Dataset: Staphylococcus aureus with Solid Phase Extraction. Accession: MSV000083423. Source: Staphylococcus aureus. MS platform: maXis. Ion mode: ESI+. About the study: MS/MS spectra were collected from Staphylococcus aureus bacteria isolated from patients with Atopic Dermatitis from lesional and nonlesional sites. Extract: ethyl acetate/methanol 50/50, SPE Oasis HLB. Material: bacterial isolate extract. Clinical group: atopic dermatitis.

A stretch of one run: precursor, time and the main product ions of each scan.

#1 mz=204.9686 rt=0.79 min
{(142.069, 53)  (144.089, 44)  (147.058, 70)  (155.056, 44)  (165.116, 60)  (186.944, 44)  (188.071, 1000)  (189.071, 137)}

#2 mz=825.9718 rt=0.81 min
{(238.943, 51)  (247.888, 57)  (252.942, 53)  (256.917, 51)  (305.909, 71)  (357.917, 58)  (452.911, 62)  (469.911, 78)  (471.919, 57)  (825.967, 1000)}

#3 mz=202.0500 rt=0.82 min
{(133.976, 71)  (159.964, 170)  (202.047, 1000)}

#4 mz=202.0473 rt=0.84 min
{(89.963, 32)  (93.074, 62)  (147.970, 57)  (159.972, 77)  (166.976, 22)  (177.975, 72)  (196.965, 33)  (197.988, 33)  (202.046, 1000)}

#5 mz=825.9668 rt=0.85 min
{(228.919, 70)  (245.889, 64)  (263.904, 70)  (337.898, 50)  (433.919, 48)  (448.877, 62)  (581.934, 146)  (583.928, 61)  (693.936, 143)  (825.967, 1000)}

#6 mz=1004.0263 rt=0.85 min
{(296.207, 64)  (321.920, 68)  (634.589, 47)  (922.024, 47)  (943.859, 49)  (943.909, 71)  (943.986, 1000)  (944.869, 47)  (944.991, 238)  (945.942, 49)}

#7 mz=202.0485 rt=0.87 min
{(130.964, 94)  (143.992, 77)  (162.030, 116)  (173.123, 102)  (177.958, 96)  (185.121, 49)  (202.048, 1000)}

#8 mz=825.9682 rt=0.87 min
{(245.896, 191)  (252.929, 68)  (263.899, 80)  (265.909, 96)  (360.878, 74)  (470.926, 72)  (581.931, 62)  (583.933, 60)  (693.954, 124)  (825.961, 1000)}

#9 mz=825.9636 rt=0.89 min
{(243.899, 63)  (245.889, 88)  (263.907, 58)  (357.911, 82)  (470.912, 67)  (581.935, 83)  (582.918, 64)  (601.947, 57)  (822.030, 54)  (825.971, 1000)}

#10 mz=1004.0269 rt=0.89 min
{(84.080, 92)  (316.823, 58)  (565.969, 83)  (601.914, 56)  (717.916, 58)  (740.015, 77)  (763.954, 55)  (902.018, 62)  (943.989, 1000)  (944.994, 243)}

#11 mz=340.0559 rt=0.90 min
{(199.180, 165)  (214.874, 116)  (253.122, 109)  (340.057, 1000)}

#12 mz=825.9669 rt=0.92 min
{(236.964, 63)  (240.928, 57)  (248.907, 58)  (267.870, 54)  (337.902, 69)  (358.897, 62)  (581.938, 167)  (644.011, 56)  (693.942, 117)  (825.972, 1000)}

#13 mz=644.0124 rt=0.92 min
{(325.846, 104)  (336.067, 194)  (523.930, 194)  (586.143, 138)  (600.484, 121)  (601.130, 52)  (644.015, 1000)}

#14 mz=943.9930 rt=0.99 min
{(404.148, 75)  (471.923, 103)  (480.492, 184)  (560.330, 34)  (565.936, 59)  (666.652, 62)  (723.957, 55)  (752.746, 57)  (939.988, 16)  (943.986, 1000)}

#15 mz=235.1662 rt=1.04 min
{(193.923, 942)  (207.112, 1000)}

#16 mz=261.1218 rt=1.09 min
{(155.982, 741)  (215.102, 1000)  (217.122, 1000)  (220.014, 463)  (231.994, 592)  (245.098, 759)}

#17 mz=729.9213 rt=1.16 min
{(245.902, 160)  (259.904, 157)  (261.859, 228)  (307.915, 141)  (433.955, 148)  (487.882, 203)  (488.891, 132)  (574.006, 135)  (597.906, 132)  (729.921, 1000)}

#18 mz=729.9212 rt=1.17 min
{(243.900, 372)  (245.895, 620)  (259.864, 661)  (263.872, 1000)  (281.868, 413)  (373.858, 322)  (373.883, 422)  (449.904, 405)  (616.713, 430)  (727.959, 322)}

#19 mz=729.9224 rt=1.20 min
{(281.874, 121)  (371.831, 233)  (374.857, 127)  (408.037, 141)  (444.076, 124)  (465.862, 167)  (485.884, 173)  (501.903, 138)  (597.897, 124)  (729.916, 1000)}

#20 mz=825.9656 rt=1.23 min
{(245.897, 66)  (263.920, 68)  (284.892, 40)  (469.920, 53)  (583.938, 79)  (621.989, 40)  (693.962, 51)  (695.941, 54)  (822.030, 41)  (825.968, 1000)}

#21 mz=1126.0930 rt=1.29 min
{(188.072, 209)  (189.074, 96)  (205.097, 1000)  (206.098, 108)  (534.891, 40)  (786.236, 43)  (921.995, 106)  (922.031, 138)  (923.022, 87)  (924.020, 44)}

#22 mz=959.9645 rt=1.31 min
{(325.981, 120)  (467.944, 148)  (480.490, 176)  (480.975, 164)  (790.980, 160)  (805.967, 129)  (941.006, 151)  (957.941, 233)  (957.991, 299)  (959.971, 1000)}

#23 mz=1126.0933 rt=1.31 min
{(188.068, 420)  (189.072, 84)  (205.068, 52)  (205.097, 1000)  (206.099, 127)  (207.103, 62)  (331.102, 42)  (789.985, 43)  (922.000, 252)  (923.024, 90)}

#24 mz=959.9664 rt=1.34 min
{(341.880, 212)  (391.977, 312)  (398.041, 265)  (442.479, 275)  (498.996, 217)  (565.959, 196)  (632.924, 280)  (825.878, 244)  (940.950, 370)  (957.996, 1000)}

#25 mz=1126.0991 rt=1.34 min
{(146.061, 38)  (188.026, 47)  (188.070, 351)  (189.071, 44)  (205.097, 1000)  (206.104, 120)  (688.729, 29)  (789.990, 56)  (922.005, 213)  (923.020, 79)}

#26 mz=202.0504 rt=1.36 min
{(173.128, 61)  (177.986, 88)  (181.048, 102)  (202.049, 1000)}

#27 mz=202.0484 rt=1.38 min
{(87.026, 76)  (87.036, 73)  (136.954, 103)  (159.942, 47)  (179.028, 55)  (183.030, 71)  (196.976, 53)  (202.049, 1000)}

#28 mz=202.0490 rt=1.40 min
{(151.111, 106)  (160.963, 62)  (182.042, 130)  (199.074, 77)  (202.050, 1000)}

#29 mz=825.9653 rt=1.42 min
{(171.949, 117)  (245.878, 104)  (245.896, 167)  (252.931, 114)  (299.869, 135)  (363.923, 107)  (449.923, 121)  (622.038, 181)  (693.960, 165)  (825.967, 1000)}

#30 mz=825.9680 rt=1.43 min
{(245.890, 81)  (247.895, 54)  (335.890, 55)  (364.937, 47)  (469.920, 68)  (539.996, 61)  (581.931, 108)  (622.017, 97)  (693.951, 77)  (825.965, 1000)}

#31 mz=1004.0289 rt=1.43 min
{(164.926, 91)  (487.161, 98)  (534.839, 115)  (594.769, 93)  (638.782, 91)  (823.469, 111)  (926.828, 117)  (943.991, 1000)  (944.989, 353)  (946.002, 133)}

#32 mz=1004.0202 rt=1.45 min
{(167.079, 72)  (292.908, 75)  (543.955, 101)  (731.955, 56)  (943.256, 83)  (943.888, 61)  (943.989, 1000)  (944.917, 51)  (944.999, 273)  (945.993, 50)}

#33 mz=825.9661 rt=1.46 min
{(229.914, 60)  (236.959, 70)  (247.891, 68)  (247.939, 57)  (335.908, 88)  (339.901, 84)  (357.897, 81)  (581.940, 183)  (693.943, 69)  (825.963, 1000)}

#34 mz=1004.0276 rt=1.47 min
{(450.978, 127)  (504.964, 94)  (516.074, 109)  (609.978, 94)  (627.020, 117)  (907.762, 84)  (941.049, 86)  (943.881, 114)  (943.990, 1000)  (945.003, 345)}

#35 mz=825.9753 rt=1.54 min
{(171.953, 81)  (177.978, 82)  (245.900, 64)  (251.928, 79)  (263.900, 104)  (386.898, 79)  (469.911, 64)  (693.949, 93)  (695.939, 98)  (825.974, 1000)}

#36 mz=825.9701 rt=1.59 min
{(245.888, 59)  (254.930, 54)  (265.898, 70)  (337.898, 74)  (386.947, 57)  (449.932, 80)  (486.941, 55)  (581.935, 88)  (693.947, 87)  (825.970, 1000)}

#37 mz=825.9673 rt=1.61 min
{(245.884, 49)  (268.844, 48)  (337.909, 68)  (454.930, 46)  (469.925, 64)  (470.905, 60)  (471.908, 47)  (581.938, 71)  (693.955, 49)  (825.967, 1000)}

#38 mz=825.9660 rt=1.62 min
{(245.899, 67)  (248.900, 56)  (254.929, 52)  (339.899, 44)  (378.879, 48)  (393.104, 53)  (581.911, 68)  (581.950, 51)  (695.939, 65)  (825.963, 1000)}

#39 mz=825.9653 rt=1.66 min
{(245.891, 174)  (253.927, 77)  (263.902, 114)  (266.885, 95)  (299.924, 83)  (319.931, 76)  (467.924, 98)  (581.939, 201)  (693.960, 105)  (825.971, 1000)}

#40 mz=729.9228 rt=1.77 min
{(227.932, 261)  (243.896, 261)  (279.877, 326)  (281.876, 473)  (435.992, 261)  (581.938, 402)  (597.884, 239)  (710.402, 250)  (727.456, 277)  (729.922, 1000)}

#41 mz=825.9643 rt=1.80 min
{(230.936, 65)  (236.971, 91)  (247.887, 94)  (299.931, 103)  (321.927, 127)  (348.981, 59)  (581.944, 84)  (583.907, 101)  (693.954, 64)  (825.968, 1000)}

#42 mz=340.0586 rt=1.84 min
{(129.039, 857)  (197.035, 1000)  (266.136, 857)  (305.138, 947)  (323.150, 750)}

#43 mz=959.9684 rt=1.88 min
{(321.940, 245)  (416.959, 223)  (449.895, 237)  (581.964, 232)  (643.986, 232)  (657.950, 210)  (903.007, 219)  (957.950, 303)  (958.005, 1000)  (959.972, 669)}

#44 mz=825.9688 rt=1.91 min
{(245.897, 130)  (263.907, 82)  (337.857, 79)  (337.897, 129)  (355.899, 91)  (384.947, 74)  (469.898, 77)  (581.946, 130)  (693.950, 143)  (825.975, 1000)}

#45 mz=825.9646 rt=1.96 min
{(215.973, 67)  (245.893, 135)  (263.898, 190)  (266.873, 68)  (342.923, 64)  (357.903, 98)  (375.896, 85)  (560.545, 74)  (822.016, 85)  (825.969, 1000)}

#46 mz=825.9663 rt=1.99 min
{(243.897, 66)  (263.901, 142)  (268.876, 57)  (272.942, 59)  (299.084, 56)  (315.904, 71)  (581.971, 93)  (693.948, 117)  (695.951, 75)  (825.970, 1000)}

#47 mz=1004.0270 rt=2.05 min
{(170.080, 131)  (382.117, 157)  (399.041, 189)  (577.081, 149)  (612.856, 157)  (619.220, 109)  (683.861, 93)  (817.220, 104)  (944.006, 1000)  (945.019, 301)}

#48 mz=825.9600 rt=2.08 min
{(243.894, 81)  (247.897, 80)  (319.942, 73)  (337.893, 121)  (469.911, 93)  (510.580, 109)  (581.945, 148)  (619.704, 101)  (693.922, 83)  (825.968, 1000)}

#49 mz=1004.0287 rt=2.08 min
{(181.070, 122)  (319.145, 134)  (531.067, 92)  (631.337, 117)  (666.951, 115)  (902.004, 191)  (920.521, 120)  (922.010, 129)  (943.986, 1000)  (944.950, 122)}

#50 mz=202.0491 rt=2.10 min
{(87.032, 186)  (175.041, 106)  (177.972, 115)  (202.047, 1000)}

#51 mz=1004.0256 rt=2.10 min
{(283.109, 59)  (673.282, 65)  (713.812, 56)  (791.036, 94)  (805.817, 54)  (901.965, 59)  (944.005, 1000)  (944.983, 122)  (947.024, 50)  (958.928, 76)}

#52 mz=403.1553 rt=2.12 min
{(84.082, 179)  (124.114, 165)  (200.141, 96)  (201.928, 152)  (244.129, 133)  (245.137, 107)  (304.114, 96)  (356.117, 141)  (396.259, 88)  (403.156, 1000)}

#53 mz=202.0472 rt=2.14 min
{(87.030, 181)  (178.996, 99)  (202.049, 1000)}

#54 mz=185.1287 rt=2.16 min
{(141.086, 160)  (144.988, 37)  (161.947, 166)  (179.005, 160)  (181.957, 135)  (185.131, 1000)}

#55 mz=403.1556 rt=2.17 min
{(126.081, 156)  (147.077, 121)  (215.136, 212)  (217.141, 132)  (227.089, 132)  (244.120, 253)  (260.153, 132)  (341.216, 148)  (383.240, 188)  (403.158, 1000)}

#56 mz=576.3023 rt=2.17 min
{(217.120, 1000)  (218.120, 522)  (229.161, 265)  (235.091, 265)  (235.116, 625)  (266.123, 466)  (296.154, 296)  (314.171, 538)  (339.202, 277)  (573.315, 273)}

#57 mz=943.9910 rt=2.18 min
{(186.085, 97)  (260.121, 77)  (484.766, 88)  (632.517, 68)  (677.981, 60)  (713.206, 61)  (747.138, 78)  (773.148, 104)  (914.078, 88)  (944.003, 1000)}

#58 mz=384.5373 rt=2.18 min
{(101.069, 351)  (110.069, 518)  (155.093, 398)  (183.149, 340)  (217.117, 630)  (244.169, 239)  (249.102, 252)  (266.123, 1000)  (296.165, 443)  (314.177, 520)}

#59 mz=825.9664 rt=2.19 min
{(176.967, 79)  (245.890, 92)  (263.908, 117)  (264.890, 94)  (266.883, 83)  (357.896, 85)  (403.141, 82)  (471.927, 92)  (693.939, 145)  (825.967, 1000)}

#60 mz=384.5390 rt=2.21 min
{(110.072, 323)  (181.103, 198)  (183.150, 320)  (207.121, 228)  (217.121, 1000)  (249.096, 280)  (266.125, 673)  (277.085, 208)  (296.155, 243)  (363.181, 219)}

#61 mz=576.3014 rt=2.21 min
{(101.072, 207)  (213.061, 192)  (217.118, 471)  (235.123, 715)  (248.113, 232)  (249.094, 257)  (266.124, 610)  (314.172, 1000)  (384.982, 204)  (500.230, 204)}

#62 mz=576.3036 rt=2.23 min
{(205.100, 205)  (217.123, 428)  (221.110, 214)  (235.123, 913)  (248.106, 383)  (266.124, 229)  (266.142, 187)  (296.149, 217)  (314.177, 1000)  (472.242, 211)}

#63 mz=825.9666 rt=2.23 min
{(244.850, 58)  (245.890, 144)  (358.883, 83)  (469.912, 83)  (545.155, 80)  (581.948, 89)  (647.274, 61)  (695.950, 118)  (711.951, 100)  (825.963, 1000)}

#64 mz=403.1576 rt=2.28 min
{(116.070, 61)  (183.145, 64)  (249.077, 55)  (255.109, 45)  (275.105, 38)  (372.170, 63)  (401.136, 47)  (403.159, 1000)}

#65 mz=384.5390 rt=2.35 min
{(110.073, 331)  (155.019, 197)  (155.081, 181)  (169.137, 331)  (214.051, 219)  (215.101, 189)  (217.119, 1000)  (235.116, 325)  (266.119, 222)  (326.030, 169)}

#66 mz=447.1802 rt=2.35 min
{(106.051, 167)  (176.075, 159)  (203.111, 138)  (217.115, 182)  (232.124, 146)  (328.809, 144)  (345.189, 146)  (367.193, 154)  (442.191, 128)  (447.183, 1000)}

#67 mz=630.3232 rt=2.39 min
{(217.118, 330)  (244.131, 791)  (363.175, 170)  (369.192, 253)  (391.181, 151)  (411.245, 151)  (415.214, 214)  (627.378, 297)  (628.349, 195)  (630.330, 1000)}

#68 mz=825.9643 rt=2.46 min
{(228.879, 57)  (239.142, 67)  (245.889, 60)  (263.895, 74)  (454.112, 60)  (469.927, 62)  (581.928, 96)  (674.875, 52)  (693.949, 102)  (825.971, 1000)}

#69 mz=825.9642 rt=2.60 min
{(264.893, 55)  (272.935, 65)  (324.940, 53)  (337.907, 61)  (338.897, 57)  (358.897, 56)  (458.279, 56)  (581.939, 90)  (583.939, 92)  (825.967, 1000)}

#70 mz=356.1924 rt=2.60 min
{(157.052, 61)  (219.085, 49)  (222.048, 72)  (244.136, 59)  (271.141, 234)  (291.843, 71)  (301.248, 70)  (303.130, 57)  (313.090, 68)  (356.192, 1000)}

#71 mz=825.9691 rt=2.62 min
{(243.899, 112)  (319.921, 88)  (337.909, 72)  (357.897, 62)  (469.926, 68)  (485.127, 72)  (539.919, 73)  (550.605, 75)  (693.945, 153)  (825.970, 1000)}

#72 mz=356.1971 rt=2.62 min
{(102.056, 223)  (117.074, 312)  (191.004, 250)  (231.069, 76)  (239.038, 161)  (293.125, 232)  (301.143, 259)  (311.202, 49)  (332.136, 188)  (356.198, 1000)}

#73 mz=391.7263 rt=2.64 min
{(130.051, 248)  (147.074, 306)  (149.023, 211)  (183.113, 186)  (200.139, 1000)  (228.136, 473)  (229.136, 195)  (248.129, 216)  (249.127, 230)  (294.182, 283)}

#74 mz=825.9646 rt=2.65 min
{(207.109, 87)  (263.910, 108)  (264.890, 114)  (265.914, 75)  (266.883, 92)  (337.901, 75)  (561.904, 74)  (581.929, 156)  (713.816, 80)  (825.967, 1000)}

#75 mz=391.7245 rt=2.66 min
{(82.023, 148)  (147.074, 183)  (155.112, 154)  (183.114, 120)  (185.136, 193)  (200.138, 1000)  (228.134, 304)  (248.126, 309)  (268.198, 122)  (308.171, 130)}

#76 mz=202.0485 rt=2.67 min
{(123.080, 192)  (135.855, 37)  (161.997, 108)  (185.116, 126)  (202.048, 1000)}

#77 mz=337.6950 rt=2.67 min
{(98.060, 146)  (118.086, 191)  (185.166, 1000)  (213.156, 257)  (234.122, 167)  (244.123, 191)  (288.170, 156)  (313.003, 153)  (317.172, 274)  (331.215, 174)}

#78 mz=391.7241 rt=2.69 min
{(147.054, 201)  (147.083, 262)  (183.146, 213)  (200.138, 1000)  (203.100, 213)  (228.113, 402)  (228.131, 438)  (231.105, 234)  (243.085, 213)  (279.170, 283)}

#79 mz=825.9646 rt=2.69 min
{(263.899, 114)  (265.904, 108)  (317.929, 89)  (339.898, 98)  (469.927, 115)  (470.902, 113)  (581.930, 153)  (612.233, 108)  (693.944, 121)  (825.963, 1000)}

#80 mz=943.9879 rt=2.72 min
{(115.038, 93)  (197.133, 133)  (228.900, 113)  (240.112, 101)  (267.118, 111)  (418.949, 99)  (424.477, 127)  (482.226, 97)  (605.228, 89)  (943.987, 1000)}

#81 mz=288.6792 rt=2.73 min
{(110.070, 662)  (111.075, 174)  (116.068, 686)  (178.131, 132)  (184.150, 123)  (207.141, 118)  (211.070, 137)  (223.149, 235)  (251.151, 1000)  (253.153, 118)}

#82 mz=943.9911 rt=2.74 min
{(401.652, 110)  (436.243, 141)  (461.128, 178)  (488.296, 118)  (638.238, 131)  (643.209, 152)  (696.586, 123)  (727.321, 123)  (731.919, 123)  (943.997, 1000)}

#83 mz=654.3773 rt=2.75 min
{(211.143, 193)  (228.141, 110)  (244.125, 259)  (268.122, 118)  (330.205, 102)  (342.153, 130)  (427.254, 1000)  (597.292, 132)  (652.393, 107)  (652.433, 133)}

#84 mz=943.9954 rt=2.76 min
{(175.035, 104)  (245.124, 84)  (260.127, 102)  (416.893, 117)  (432.925, 104)  (513.189, 90)  (596.267, 106)  (619.231, 96)  (939.196, 86)  (943.983, 1000)}

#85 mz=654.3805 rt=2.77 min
{(200.145, 167)  (214.094, 172)  (226.121, 230)  (244.129, 434)  (266.117, 167)  (308.196, 204)  (330.195, 232)  (427.253, 1000)  (428.254, 276)  (654.377, 476)}

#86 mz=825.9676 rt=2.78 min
{(228.909, 105)  (299.934, 52)  (337.913, 57)  (346.227, 51)  (467.916, 50)  (583.935, 105)  (693.962, 148)  (695.947, 96)  (783.379, 57)  (825.967, 1000)}

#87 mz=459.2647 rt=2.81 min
{(102.059, 338)  (110.068, 294)  (150.060, 1000)  (181.105, 279)  (191.079, 329)  (197.134, 936)  (229.157, 373)  (251.151, 433)  (263.133, 279)  (333.201, 309)}

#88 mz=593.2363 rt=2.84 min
{(129.106, 758)  (175.070, 985)  (183.147, 848)  (238.823, 803)  (335.180, 773)  (366.984, 1000)  (398.164, 727)  (421.184, 742)  (474.202, 682)  (587.897, 697)}

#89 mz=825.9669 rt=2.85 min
{(256.921, 53)  (266.883, 67)  (284.070, 50)  (429.920, 51)  (514.267, 50)  (581.930, 76)  (582.305, 51)  (582.929, 55)  (693.969, 113)  (825.971, 1000)}

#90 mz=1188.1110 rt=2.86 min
{(267.111, 1000)  (268.111, 257)  (270.112, 161)  (286.965, 184)  (724.459, 133)  (816.186, 150)  (872.032, 179)  (943.980, 643)  (945.029, 127)  (945.992, 135)}

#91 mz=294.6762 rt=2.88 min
{(116.067, 685)  (117.075, 216)  (122.072, 257)  (186.108, 216)  (195.096, 145)  (226.014, 278)  (235.156, 564)  (236.162, 191)  (263.151, 1000)  (264.145, 199)}

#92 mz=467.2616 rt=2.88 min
{(158.098, 96)  (166.053, 116)  (206.124, 100)  (240.081, 96)  (266.103, 118)  (332.143, 98)  (357.042, 110)  (382.189, 102)  (383.209, 182)  (467.266, 1000)}

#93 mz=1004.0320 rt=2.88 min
{(317.153, 141)  (383.065, 131)  (453.909, 144)  (518.277, 131)  (532.173, 160)  (566.763, 123)  (679.967, 160)  (944.008, 1000)  (944.974, 203)  (977.816, 141)}

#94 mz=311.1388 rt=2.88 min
{(136.077, 164)  (175.093, 179)  (233.112, 164)  (240.972, 196)  (266.120, 74)  (268.082, 74)  (288.100, 113)  (311.142, 1000)}

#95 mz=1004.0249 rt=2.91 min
{(214.092, 155)  (411.136, 178)  (448.947, 185)  (465.175, 121)  (537.021, 151)  (676.336, 148)  (775.034, 189)  (922.003, 141)  (943.999, 1000)  (944.975, 310)}

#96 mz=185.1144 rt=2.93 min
{(142.964, 141)  (163.118, 293)  (181.124, 243)  (185.115, 1000)}

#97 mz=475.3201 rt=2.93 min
{(120.082, 233)  (129.094, 230)  (156.066, 180)  (167.117, 201)  (270.169, 180)  (278.149, 184)  (343.173, 194)  (365.219, 156)  (473.270, 152)  (475.313, 1000)}

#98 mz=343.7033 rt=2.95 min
{(156.089, 52)  (157.109, 57)  (169.109, 158)  (197.103, 167)  (214.130, 333)  (229.155, 1000)  (230.153, 145)  (294.156, 70)  (310.200, 53)  (312.191, 88)}

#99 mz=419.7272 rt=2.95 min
{(183.152, 108)  (185.086, 82)  (213.088, 88)  (217.133, 159)  (230.115, 1000)  (245.128, 136)  (252.131, 111)  (362.310, 72)  (366.223, 100)  (379.174, 77)}

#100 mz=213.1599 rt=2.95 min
{(98.060, 57)  (111.114, 78)  (158.972, 85)  (168.134, 110)  (185.166, 103)  (213.162, 1000)}
